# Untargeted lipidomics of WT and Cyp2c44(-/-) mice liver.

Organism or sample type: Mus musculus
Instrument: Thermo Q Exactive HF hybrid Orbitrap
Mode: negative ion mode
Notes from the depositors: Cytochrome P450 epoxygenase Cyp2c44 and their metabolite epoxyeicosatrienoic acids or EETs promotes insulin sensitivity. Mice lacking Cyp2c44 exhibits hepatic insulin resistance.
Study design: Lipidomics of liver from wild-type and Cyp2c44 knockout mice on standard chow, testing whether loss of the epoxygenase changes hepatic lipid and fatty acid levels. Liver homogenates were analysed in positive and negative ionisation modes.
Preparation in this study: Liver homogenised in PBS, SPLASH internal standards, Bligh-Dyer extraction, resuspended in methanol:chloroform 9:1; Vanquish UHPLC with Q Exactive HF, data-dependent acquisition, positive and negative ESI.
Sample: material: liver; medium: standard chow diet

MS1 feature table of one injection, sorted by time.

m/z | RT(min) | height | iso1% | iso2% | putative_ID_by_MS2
338.2712 | 6.01 | 2.7e6 | 21 | - |
464.3152 | 6.01 | 1.8e6 | 25 | - |
664.4010 | 6.01 | 1.6e6 | 38 | - |
271.2283 | 6.03 | 3.0e6 | 18 | - | C16H31O3-
511.3050 | 6.03 | 2.7e6 | 28 | - | LPG 18:0, C24H49O9P [M-H]-
508.3046 | 6.08 | 3.3e6 | 27 | - | C29H43NNaO5-
522.3202 | 6.08 | 3.3e6 | - | - | C25H49NO8P-
378.3019 | 6.08 | 3.2e6 | - | - |
315.2338 | 6.08 | 3.1e6 | - | - |
450.3007 | 6.08 | 2.0e6 | 32 | - |
643.4740 | 6.08 | 1.7e6 | - | - |
492.3102 | 6.08 | 1.7e6 | - | - |
472.3647 | 6.08 | 1.6e6 | 29 | - |
568.3617 | 6.10 | 3.1e7 | 30 | 5 |
440.3172 | 6.10 | 7.1e6 | 35 | - | C28H42NO3-
326.2710 | 6.10 | 6.7e6 | - | - |
344.2808 | 6.10 | 4.4e6 | - | - |
626.5150 | 6.10 | 3.8e6 | 49 | - |
850.5973 | 6.10 | 3.6e6 | 50 | - |
325.7685 | 6.10 | 3.2e6 | - | - |
328.7082 | 6.10 | 3.2e6 | - | - |
327.2336 | 6.12 | 1.0e9 | 24 | 3 |
655.4729 | 6.12 | 2.2e8 | 48 | 11 | C44H63O4-
373.2388 | 6.12 | 1.8e7 | 26 | 5 | C23H33O4-
283.2434 | 6.12 | 1.2e7 | 22 | - |
323.2601 | 6.12 | 3.4e6 | - | - |
395.2204 | 6.12 | 3.1e6 | 29 | - | C23H32NaO4-
476.3171 | 6.12 | 1.5e6 | - | - |
426.3020 | 6.14 | 1.2e7 | 29 | - |
427.1584 | 6.14 | 4.9e6 | 28 | - |
409.2631 | 6.14 | 2.9e6 | - | - |
231.9317 | 6.14 | 1.7e6 | - | - |
539.4324 | 6.14 | 1.5e6 | 29 | - | C32H59O6-
366.3015 | 6.15 | 2.6e6 | - | - | C22H40NO3-
297.2443 | 6.17 | 1.8e7 | 20 | - | C18H33O3-
363.2106 | 6.17 | 6.4e6 | 23 | 33 |
437.3640 | 6.17 | 2.4e6 | 29 | - | C27H49O4-
327.1279 | 6.19 | 2.9e6 | 19 | - |
449.3642 | 6.19 | 1.7e6 | 30 | - | C28H49O4-
538.3158 | 6.21 | 5.1e6 | 28 | - |
360.2685 | 6.21 | 5.0e6 | 22 | 30 |
370.2968 | 6.21 | 3.0e6 | 23 | - |
481.3904 | 6.21 | 1.9e6 | 33 | - |
618.3952 | 6.21 | 1.5e6 | 39 | - |
352.2865 | 6.23 | 2.5e6 | 25 | - | C21H38NO3-
480.3101 | 6.24 | 2.7e7 | 26 | 4 |
381.3381 | 6.26 | 7.4e6 | 28 | - |
439.3796 | 6.29 | 6.6e6 | 28 | - | C27H51O4-
568.3617 | 6.30 | 2.8e8 | 31 | 6 |
1091.7264 | 6.30 | 1.7e7 | 63 | 20 |
386.2740 | 6.30 | 4.3e6 | 22 | - | C21H41NO3S [M-H]-
508.3413 | 6.30 | 2.3e6 | - | - | C25H51NO7P-
636.3490 | 6.30 | 1.5e6 | 32 | - |
253.2174 | 6.32 | 6.6e6 | 19 | - |
826.5976 | 6.32 | 3.1e6 | 53 | - |
506.3252 | 6.32 | 2.6e6 | 28 | - |
303.2336 | 6.34 | 4.1e8 | 22 | 2 | C20H31O2-
607.4730 | 6.34 | 7.3e7 | 44 | 11 | C40H63O4-
349.2389 | 6.34 | 8.2e6 | 23 | - | C21H33O4-
392.3177 | 6.34 | 5.5e6 | 27 | - |
465.3951 | 6.34 | 2.1e6 | 33 | - | C29H53O4-
411.3485 | 6.36 | 9.5e6 | 28 | 3 | C25H47O4-
594.3776 | 6.36 | 8.2e6 | 32 | - | LPC 20:1, C28H56NO7P [M+HCOO]-
339.2100 | 6.36 | 1.6e6 | - | - |
403.1591 | 6.36 | 1.5e6 | - | - |
453.3956 | 6.37 | 6.5e6 | 32 | - | C28H53O4-
351.2547 | 6.37 | 4.7e6 | 25 | - | C21H35O4-
365.2466 | 6.37 | 3.5e6 | - | - |
564.3306 | 6.37 | 3.2e6 | 33 | - | C27H51NO9P-
375.2755 | 6.37 | 1.6e6 | - | - |
297.2442 | 6.39 | 6.2e6 | 20 | - | C18H33O3-
495.4059 | 6.39 | 3.3e6 | 32 | - | C30H55O5-
329.2493 | 6.40 | 1.2e8 | 24 | 3 | C22H33O2-
659.5041 | 6.40 | 2.2e7 | 48 | - |
412.2896 | 6.40 | 1.5e7 | 27 | - |
451.3798 | 6.40 | 7.0e6 | 29 | - | C28H51O4-
465.2990 | 6.40 | 3.8e6 | 26 | - | C23H46O7P-
375.2546 | 6.40 | 3.6e6 | 29 | - | C23H35O4-
429.1744 | 6.40 | 2.9e6 | - | - |
508.3407 | 6.40 | 2.6e6 | 30 | - |
342.2475 | 6.40 | 2.4e6 | 25 | - |
961.6270 | 6.42 | 2.2e7 | 54 | 15 | C46H95N2O14P2-
1442.9446 | 6.42 | 2.2e6 | 92 | - |
480.3098 | 6.44 | 3.9e8 | 26 | 5 |
391.2628 | 6.44 | 1.1e7 | 23 | 30 |
685.5416 | 6.46 | 6.0e6 | 48 | - |
255.2330 | 6.46 | 4.9e6 | 15 | - |
669.5309 | 6.46 | 3.7e6 | - | - |
772.4777 | 6.46 | 2.5e6 | 41 | - |
469.3177 | 6.46 | 2.1e6 | 30 | - |
455.4117 | 6.46 | 2.0e6 | 25 | - |
662.4398 | 6.46 | 2.0e6 | 39 | - |
313.2392 | 6.47 | 9.7e7 | 19 | 2 | C18H33O4-
401.2912 | 6.47 | 5.0e7 | 24 | 4 | C22H41O6-
559.4730 | 6.47 | 4.3e7 | 39 | 8 | C36H63O4-
506.3251 | 6.47 | 2.6e7 | 29 | - |
635.5255 | 6.47 | 1.7e7 | 44 | - |
437.2912 | 6.47 | 5.8e6 | 26 | - |
395.3533 | 6.47 | 5.5e6 | - | - |
881.4983 | 6.47 | 2.8e6 | 52 | 23 | C50H74O11P-
578.3463 | 6.47 | 2.2e6 | 37 | - |
548.2975 | 6.47 | 1.8e6 | 28 | - |
439.3082 | 6.47 | 1.5e6 | - | - |
279.2333 | 6.49 | 2.9e8 | 20 | 2 |
325.2391 | 6.49 | 2.0e7 | 22 | 2 | C19H33O4-
609.5113 | 6.49 | 3.4e6 | 44 | - |
375.2756 | 6.49 | 2.2e6 | - | - |
368.2632 | 6.51 | 2.4e6 | - | - |
379.1589 | 6.53 | 5.9e6 | 28 | - |
445.2814 | 6.53 | 4.2e6 | 26 | - | C23H41O8-
397.3695 | 6.53 | 3.0e6 | 26 | - | C25H49O3-
399.2765 | 6.53 | 2.5e6 | - | - |
658.3909 | 6.53 | 2.1e6 | 44 | - |
245.1032 | 6.53 | 1.7e6 | - | - | C11H17O6-
400.2533 | 6.53 | 1.7e6 | - | - |
443.3024 | 6.53 | 1.6e6 | - | - |
231.9318 | 6.53 | 1.6e6 | - | - |
417.2867 | 6.53 | 1.6e6 | - | - |
826.4889 | 6.53 | 1.5e6 | 49 | - |
339.2548 | 6.55 | 3.5e6 | 22 | - | C20H35O4-
409.2968 | 6.56 | 1.2e7 | 26 | - | C24H41O5-
425.3646 | 6.56 | 5.2e6 | 29 | - |
354.3022 | 6.56 | 3.0e6 | - | - |
391.2632 | 6.58 | 1.1e7 | 23 | 32 |
369.2655 | 6.58 | 4.0e6 | 21 | - | C21H37O5-
582.3781 | 6.58 | 3.7e6 | 32 | - | LPC 19:0, C27H56NO7P [M+HCOO]-
463.2900 | 6.58 | 2.4e6 | 29 | - |
402.3023 | 6.64 | 3.9e6 | 27 | - |
659.5051 | 6.64 | 2.5e6 | - | - | C44H67O4-
329.2496 | 6.66 | 2.8e7 | 24 | 3 |
481.2994 | 6.66 | 5.4e6 | 28 | 9 |
685.5208 | 6.66 | 4.9e6 | - | - |
381.2655 | 6.66 | 4.4e6 | 26 | - | C22H37O5-
365.2259 | 6.66 | 3.4e6 | 24 | 32 |
355.2652 | 6.68 | 3.4e7 | 27 | 4 |
391.2419 | 6.68 | 4.3e6 | - | - |
380.3178 | 6.68 | 4.0e6 | 28 | - | C23H42NO3-
711.5371 | 6.68 | 3.7e6 | 50 | - | C48H71O4-
554.3828 | 6.68 | 2.7e6 | 29 | - |
299.2600 | 6.70 | 1.3e7 | 19 | - |
509.4216 | 6.70 | 8.3e6 | 34 | - | C31H57O5-
383.2813 | 6.70 | 3.0e6 | - | - |
305.2495 | 6.71 | 2.7e7 | 22 | - |
582.3779 | 6.71 | 1.4e7 | 33 | 6 | LPC 19:0, C27H56NO7P [M+HCOO]-
428.3175 | 6.71 | 7.9e6 | 30 | - |
469.3174 | 6.71 | 3.5e6 | 28 | - |
405.1749 | 6.71 | 2.4e6 | - | - |
483.3333 | 6.71 | 2.0e6 | 28 | - |
351.2550 | 6.71 | 1.9e6 | - | - | C21H35O4-
567.4633 | 6.71 | 1.9e6 | 39 | - | C34H63O6-
464.3151 | 6.73 | 2.6e7 | 26 | 4 | C23H47NO6P-
325.2758 | 6.73 | 5.9e6 | 23 | - |
874.5471 | 6.75 | 1.5e6 | 47 | 20 |
551.3304 | 6.77 | 4.0e6 | 34 | - |
561.3583 | 6.77 | 3.4e6 | 36 | - | C28H53N2O7S-
577.3453 | 6.81 | 6.0e6 | 38 | 37 |
587.3741 | 6.81 | 3.6e6 | 34 | - |
368.3178 | 6.81 | 2.2e6 | - | - | C22H42NO3-
604.3642 | 6.81 | 2.1e6 | - | - |
494.3261 | 6.83 | 1.3e7 | 27 | 5 | LPE 19:0, C24H50NO7P [M-H]-
466.3309 | 6.83 | 7.6e6 | 28 | 4 |
786.4942 | 6.85 | 5.7e6 | 44 | 13 | C41H73NO11P-
331.2652 | 6.90 | 2.7e7 | 24 | - | C22H35O2-
305.2495 | 6.90 | 5.7e6 | 20 | - |
299.2601 | 6.90 | 4.5e6 | 17 | - | C18H35O3-
394.3333 | 6.90 | 4.4e6 | 26 | - | C24H44NO3-
431.1905 | 6.90 | 2.0e6 | - | - |
523.4377 | 6.90 | 1.9e6 | 35 | - | C32H59O5-
479.4113 | 6.90 | 1.9e6 | - | - | C30H55O4-
463.2901 | 6.90 | 1.8e6 | 30 | - |
353.2707 | 6.92 | 4.4e6 | 23 | - | C21H37O4-
463.3438 | 6.92 | 3.3e6 | 30 | - | C28H47O5-
497.4220 | 6.92 | 1.7e6 | 36 | - | C30H57O5-
377.2709 | 6.92 | 1.5e6 | - | - |
362.2842 | 6.94 | 1.2e7 | - | - |
372.3126 | 6.94 | 4.2e6 | 23 | - | C21H42NO4-
364.2810 | 6.94 | 3.7e6 | - | - |
481.4268 | 6.96 | 8.2e6 | 34 | - | C30H57O4-
834.5513 | 6.96 | 4.2e6 | 49 | 13 |
423.3852 | 6.98 | 1.7e7 | 30 | - |
453.3231 | 6.98 | 3.3e6 | 29 | - |
832.5364 | 6.98 | 2.7e6 | 48 | - |
425.4024 | 6.98 | 1.7e6 | 32 | - |
469.3174 | 7.00 | 6.4e6 | - | - | C26H45O7-
341.3067 | 7.00 | 2.9e6 | 23 | - | C21H41O3-
681.4021 | 7.00 | 2.0e6 | 42 | - |
405.3018 | 7.00 | 1.8e6 | - | - | C25H41O4-
255.2332 | 7.01 | 1.0e8 | 18 | 2 |
511.4733 | 7.01 | 2.0e7 | 35 | - | C32H63O4-
301.2391 | 7.01 | 1.0e7 | 19 | - | C17H33O4-
495.4426 | 7.01 | 7.2e6 | 34 | - | C31H59O4-
355.1591 | 7.01 | 5.5e6 | 23 | - |
537.4534 | 7.01 | 4.2e6 | 36 | - | C33H61O5-
339.2547 | 7.01 | 3.0e6 | 22 | - | C20H35O4-
551.4686 | 7.01 | 2.4e6 | 35 | - | C34H63O5-
826.4884 | 7.01 | 1.9e6 | 41 | - |
933.5354 | 7.01 | 1.7e6 | 52 | - |
820.5144 | 7.01 | 1.7e6 | 48 | - |
450.3361 | 7.01 | 1.6e6 | 28 | - |
601.3890 | 7.01 | 1.5e6 | - | - |
357.2806 | 7.03 | 5.6e7 | 27 | 4 |
453.3955 | 7.03 | 2.1e7 | 32 | 5 | C28H53O4-
537.4891 | 7.03 | 9.4e6 | 38 | - |
493.4268 | 7.03 | 6.6e6 | 35 | - | C31H57O4-
403.2860 | 7.03 | 2.4e6 | 27 | - | C25H39O4-
596.3933 | 7.05 | 1.7e7 | 35 | 7 | LPC 20:0, C28H58NO7P [M+HCOO]-
281.2489 | 7.08 | 3.4e8 | 20 | 2 |
563.5043 | 7.08 | 7.1e7 | 40 | 9 | C36H67O4-
327.2547 | 7.08 | 3.9e7 | 20 | 3 | C19H35O4-
462.3267 | 7.08 | 2.3e6 | 21 | - |
601.4116 | 7.08 | 2.2e6 | - | - |
565.4834 | 7.08 | 1.5e6 | 39 | - |
403.3072 | 7.10 | 4.7e6 | - | - |
794.4987 | 7.10 | 4.1e6 | 45 | - |
381.1745 | 7.10 | 3.7e6 | 23 | - |
491.3205 | 7.10 | 3.2e6 | 32 | - | C29H47O4S-
355.3224 | 7.10 | 1.9e6 | 21 | - |
858.5518 | 7.10 | 1.7e6 | 51 | - |
525.4536 | 7.10 | 1.7e6 | 41 | - |
465.3047 | 7.12 | 1.2e9 | 31 | 4 |
468.3035 | 7.12 | 1.4e7 | 16 | - |
462.8194 | 7.12 | 4.9e6 | - | - |
467.8108 | 7.12 | 4.7e6 | - | - |
437.4009 | 7.12 | 3.4e6 | 24 | - |
747.5611 | 7.12 | 1.9e6 | - | - |
508.3412 | 7.18 | 1.2e7 | 27 | 5 | LPE 20:0, C25H52NO7P [M-H]-
863.4873 | 7.18 | 2.0e6 | 58 | - |
341.2704 | 7.20 | 1.1e7 | 22 | - |
307.2651 | 7.20 | 8.1e6 | 22 | - |
467.4108 | 7.20 | 7.8e6 | 31 | - |
551.4690 | 7.20 | 5.4e6 | 40 | - | C34H63O5-
736.5202 | 7.21 | 3.2e7 | 49 | 14 |
393.2787 | 7.21 | 1.3e7 | 24 | 31 |
762.5359 | 7.21 | 5.0e6 | 52 | - |
403.3072 | 7.21 | 1.8e6 | - | - |
370.2792 | 7.21 | 1.5e6 | - | - |
839.4883 | 7.23 | 3.0e7 | 54 | 16 | PG 42:11, C48H73O10P [M-H]-
467.3207 | 7.29 | 1.8e6 | 29 | - |
923.5073 | 7.31 | 7.8e6 | 48 | 15 | C45H81O15P2-
815.4890 | 7.31 | 6.0e6 | 51 | 15 |
479.3208 | 7.31 | 2.0e6 | 26 | - | C28H47O4S-
882.5523 | 7.31 | 1.9e6 | 50 | - |
834.5521 | 7.35 | 4.6e6 | 48 | 15 | C43H81NO12P-
576.4305 | 7.37 | 3.2e6 | 32 | 6 |
589.3893 | 7.38 | 2.8e6 | 36 | - | C30H57N2O7S-
620.4565 | 7.38 | 2.5e6 | 38 | - |
615.4047 | 7.38 | 2.2e6 | - | - |
865.5036 | 7.40 | 1.6e8 | 55 | 17 |
492.3464 | 7.40 | 2.6e6 | 26 | - | C25H51NO6P-
816.5406 | 7.42 | 2.4e6 | 45 | - | C43H79NO11P-
508.3563 | 7.42 | 1.6e6 | 32 | - |
860.5678 | 7.44 | 6.3e6 | 49 | 26 |
818.5567 | 7.48 | 5.3e6 | 49 | 13 |
494.3622 | 7.48 | 5.3e6 | 28 | - | C25H53NO6P-
523.4737 | 7.50 | 3.3e6 | 36 | 6 | C33H63O4-
844.5708 | 7.50 | 1.9e6 | 43 | - |
917.5407 | 7.50 | 1.7e6 | 49 | - | C47H83O15P [M-H]-
867.5187 | 7.52 | 1.8e7 | 56 | 17 | PG 44:11, C50H77O10P [M-H]-
841.5039 | 7.52 | 1.6e7 | 53 | 16 | PG 42:10, C48H75O10P [M-H]-
465.4316 | 7.52 | 9.6e6 | 33 | - |
791.4882 | 7.52 | 4.6e6 | 50 | - | PG 38:7, C44H73O10P [M-H]-
535.4738 | 7.54 | 2.6e6 | 37 | - | C34H63O4-
537.4897 | 7.54 | 1.9e6 | 37 | - |
816.5412 | 7.56 | 2.7e6 | - | - |
495.4425 | 7.57 | 6.2e6 | 36 | 7 | C31H59O4-
588.4306 | 7.57 | 2.1e6 | 34 | - |
605.4060 | 7.57 | 1.5e6 | 32 | - | C35H57O8-
817.5039 | 7.59 | 5.8e7 | 51 | - | PG 40:8, C46H75O10P [M-H]-
804.5200 | 7.59 | 4.4e6 | 50 | 16 |
828.4826 | 7.59 | 2.6e6 | 51 | - | PS 40:9, C46H72NO10P [M-H]-
624.4248 | 7.61 | 4.2e6 | 34 | - |
874.5823 | 7.61 | 2.1e6 | 47 | 17 |
590.4461 | 7.65 | 4.3e7 | 35 | 7 |
764.5515 | 7.65 | 9.7e6 | 47 | 16 |
651.4479 | 7.65 | 3.3e6 | 41 | 10 |
879.5036 | 7.65 | 1.7e6 | - | - |
867.5189 | 7.66 | 4.8e7 | 56 | 20 | PG 44:11, C50H77O10P [M-H]-
843.5192 | 7.66 | 3.9e7 | 54 | 17 | PG 42:9, C48H77O10P [M-H]-
901.5456 | 7.66 | 5.7e6 | 49 | 19 |
634.4721 | 7.66 | 5.4e6 | 36 | - |
479.4473 | 7.66 | 4.1e6 | 34 | - |
593.5154 | 7.66 | 3.8e6 | 40 | - | C37H69O5-
865.5030 | 7.66 | 3.4e6 | 64 | - |
917.5404 | 7.66 | 3.1e6 | 54 | 20 | C47H83O15P [M-H]-
479.3568 | 7.66 | 3.1e6 | 32 | - |
309.2807 | 7.68 | 3.0e7 | 22 | - |
283.2646 | 7.68 | 2.0e7 | 19 | - |
866.5563 | 7.68 | 8.4e6 | 38 | 27 |
616.4615 | 7.68 | 4.7e6 | 36 | 6 |
593.5515 | 7.68 | 4.6e6 | - | - | C38H73O4-
355.2860 | 7.68 | 4.1e6 | 23 | - | C21H39O4-
619.5668 | 7.68 | 3.8e6 | - | - | C40H75O4-
383.3537 | 7.68 | 2.9e6 | 26 | - |
567.5358 | 7.68 | 2.8e6 | - | - |
329.2704 | 7.68 | 2.8e6 | 21 | - |
929.5193 | 7.68 | 1.7e6 | 56 | - | PI 42:10, C51H79O13P [M-H]-
602.4462 | 7.69 | 3.6e7 | 38 | - |
793.5037 | 7.69 | 3.5e7 | 50 | 14 | PG 38:6, C44H75O10P [M-H]-
819.5187 | 7.69 | 2.7e7 | 53 | 16 | PG 40:7, C46H77O10P [M-H]-
743.4870 | 7.69 | 7.7e6 | 47 | 12 | PG 34:3, C40H73O10P [M-H]-
509.4578 | 7.69 | 7.2e6 | 34 | - | C32H61O4-
842.5564 | 7.69 | 6.9e6 | 39 | - | C45H81NO11P-
896.5450 | 7.69 | 4.0e6 | 52 | 17 | PC 42:11, C50H78NO8P [M+HCOO]-
805.5022 | 7.69 | 3.9e6 | 49 | - | PG 39:7, C45H75O10P [M-H]-
383.1902 | 7.69 | 2.4e6 | 28 | - |
892.5720 | 7.69 | 2.2e6 | 55 | - | C49H83NO11P-
481.4635 | 7.69 | 1.8e6 | 28 | - |
572.4354 | 7.71 | 7.7e6 | 37 | 6 |
814.5032 | 7.71 | 4.0e6 | - | - |
560.4355 | 7.73 | 3.5e7 | 34 | 7 |
854.4988 | 7.73 | 2.3e7 | 60 | 20 |
699.4328 | 7.73 | 6.7e6 | 41 | 11 |
683.4378 | 7.73 | 5.4e6 | 41 | 11 |
826.5618 | 7.73 | 3.3e6 | 51 | 15 |
769.5035 | 7.75 | 7.6e6 | 48 | 13 |
604.4615 | 7.77 | 5.3e7 | 37 | 9 |
778.5039 | 7.77 | 8.5e6 | 47 | - |
846.5866 | 7.77 | 1.6e6 | 45 | - | C45H85NO11P-
804.5197 | 7.79 | 6.0e6 | 49 | - |
808.4935 | 7.79 | 5.5e6 | 52 | 16 | PE 42:11, C47H72NO8P [M-H]-
780.5177 | 7.79 | 3.8e6 | 46 | - |
806.5340 | 7.79 | 2.9e6 | 41 | 12 |
633.4372 | 7.79 | 2.3e6 | 41 | - |
862.5827 | 7.79 | 2.2e6 | 52 | 17 |
818.5561 | 7.79 | 2.1e6 | 49 | - |
536.3885 | 7.79 | 1.7e6 | 33 | - |
754.5037 | 7.79 | 1.6e6 | 51 | - | C41H74NO9P [M-H]-
872.5459 | 7.80 | 1.0e7 | 53 | 16 | PC 40:9, C48H78NO8P [M+HCOO]-
901.5457 | 7.80 | 6.4e6 | 53 | 18 |
905.5194 | 7.80 | 3.1e6 | 52 | - | PI 40:8, C49H79O13P [M-H]-
922.5612 | 7.82 | 1.5e7 | 59 | 20 | PC 44:12, C52H80NO8P [M+HCOO]-
830.4985 | 7.84 | 1.8e7 | 52 | 16 | PS 40:8, C46H74NO10P [M-H]-
616.4615 | 7.84 | 2.2e6 | 38 | - |
817.5039 | 7.84 | 2.1e6 | 57 | - |
877.2164 | 7.84 | 1.7e6 | 81 | 67 |
819.5195 | 7.86 | 4.2e7 | 53 | 15 | PG 40:7, C46H77O10P [M-H]-
574.4510 | 7.86 | 4.1e7 | 36 | 7 |
842.5561 | 7.86 | 3.8e6 | 48 | - | C45H81NO11P-
823.5333 | 7.86 | 3.7e6 | - | - |
643.4362 | 7.86 | 2.0e6 | 42 | - |
681.4223 | 7.86 | 1.9e6 | 41 | - |
867.5595 | 7.86 | 1.7e6 | - | - |
617.4208 | 7.88 | 1.8e6 | 32 | - |
794.5021 | 7.88 | 1.7e6 | - | - |
618.4770 | 7.90 | 1.9e7 | 40 | 9 |
784.4934 | 7.90 | 1.5e7 | 51 | 14 | PE 40:9, C45H72NO8P [M-H]-
834.5090 | 7.91 | 1.2e7 | 53 | 15 | PE 44:12, C49H74NO8P [M-H]-
881.5192 | 7.91 | 6.7e6 | 52 | - | PI 38:6, C47H79O13P [M-H]-
565.5203 | 7.91 | 2.6e6 | 38 | 9 |
898.5611 | 7.93 | 2.6e7 | 56 | 18 | PC 42:10, C50H80NO8P [M+HCOO]-
855.5033 | 7.93 | 1.2e7 | 53 | 28 |
798.5302 | 7.93 | 5.2e6 | 47 | 13 |
806.4984 | 7.93 | 4.3e6 | 53 | - | PS 38:6, C44H74NO10P [M-H]-
507.4783 | 7.95 | 8.4e6 | 37 | - |
734.4773 | 7.95 | 6.2e6 | 48 | 12 | PE 36:6, C41H70NO8P [M-H]-
795.5193 | 7.95 | 5.1e6 | 50 | 15 | PG 38:5, C44H77O10P [M-H]-
924.5765 | 7.95 | 1.7e6 | 62 | - | PC 44:11, C52H82NO8P [M+HCOO]-
577.5198 | 7.95 | 1.5e6 | 37 | - |
824.5456 | 7.97 | 3.4e7 | 49 | 14 | PC 36:5, C44H78NO8P [M+HCOO]-
822.5316 | 7.97 | 1.3e7 | 48 | - |
780.4828 | 7.97 | 2.6e6 | 47 | 18 | PS 36:5, C42H72NO10P [M-H]-
743.4884 | 7.97 | 1.9e6 | 44 | - | PG 34:3, C40H73O10P [M-H]-
848.5455 | 7.99 | 6.9e7 | 52 | 16 | PC 38:7, C46H78NO8P [M+HCOO]-
537.4891 | 7.99 | 2.5e6 | 40 | - | C34H65O4-
901.5437 | 7.99 | 2.5e6 | 55 | - |
769.5032 | 8.03 | 1.2e7 | 47 | - | PG 36:4, C42H75O10P [M-H]-
771.5174 | 8.03 | 6.2e6 | 43 | 11 |
874.5613 | 8.05 | 1.0e8 | 55 | 17 |
816.5193 | 8.05 | 1.5e7 | 52 | 15 |
810.5087 | 8.05 | 1.4e7 | 53 | 14 | PE 42:10, C47H74NO8P [M-H]-
842.5346 | 8.05 | 5.1e6 | 52 | 14 |
881.5186 | 8.07 | 3.7e7 | 53 | 17 | PI 38:6, C47H79O13P [M-H]-
734.4772 | 8.07 | 2.3e6 | 49 | - |
521.4940 | 8.07 | 1.9e6 | 38 | - |
1590.0538 | 8.07 | 1.6e6 | 98 | - |
652.4559 | 8.07 | 1.5e6 | 37 | - | LPC 24:0, C32H66NO7P [M+HCOO]-
760.4932 | 8.08 | 9.0e7 | 48 | 13 | PE 38:7, C43H72NO8P [M-H]-
736.4930 | 8.08 | 5.5e6 | 45 | 12 | PE 36:5, C41H72NO8P [M-H]-
798.5307 | 8.08 | 5.4e6 | 45 | - |
907.5345 | 8.08 | 5.2e6 | 56 | - | PI 40:7, C49H81O13P [M-H]-
588.4665 | 8.10 | 1.5e7 | 36 | 7 |
790.5036 | 8.10 | 8.4e6 | 43 | - |
900.5763 | 8.10 | 3.5e6 | 48 | 14 | PC 42:9, C50H82NO8P [M+HCOO]-
804.5200 | 8.10 | 1.7e6 | 54 | - |
794.5068 | 8.10 | 1.6e6 | - | - |
806.4986 | 8.12 | 7.8e7 | 50 | 15 | PS 38:6, C44H74NO10P [M-H]-
832.5137 | 8.12 | 1.1e7 | 51 | 15 |
850.5609 | 8.14 | 6.8e7 | 52 | 15 | PC 38:6, C46H80NO8P [M+HCOO]-
786.5092 | 8.14 | 6.0e7 | 50 | 15 | PE 40:8, C45H74NO8P [M-H]-
836.5455 | 8.14 | 9.9e6 | 52 | 16 | PC 37:6, C45H78NO8P [M+HCOO]-
820.5137 | 8.14 | 5.3e6 | - | - |
862.5606 | 8.14 | 4.8e6 | 53 | 18 | PC 39:7, C47H80NO8P [M+HCOO]-
792.5170 | 8.14 | 3.4e6 | - | - |
818.5329 | 8.14 | 3.1e6 | - | - |
719.5350 | 8.14 | 2.1e6 | 41 | - | SM 32:1;O2, C37H75N2O6P [M+HCOO]-
774.5304 | 8.16 | 9.4e6 | 43 | 12 | PC 32:2, C40H76NO8P [M+HCOO]-
745.5510 | 8.16 | 4.0e6 | 47 | 12 | SM 34:2;O2, C39H77N2O6P [M+HCOO]-
632.4928 | 8.16 | 3.3e6 | 40 | 9 |
846.5295 | 8.16 | 1.7e6 | - | - | C45H78NNaO10P-
800.5460 | 8.18 | 4.1e7 | 47 | 13 | PC 34:3, C42H78NO8P [M+HCOO]-
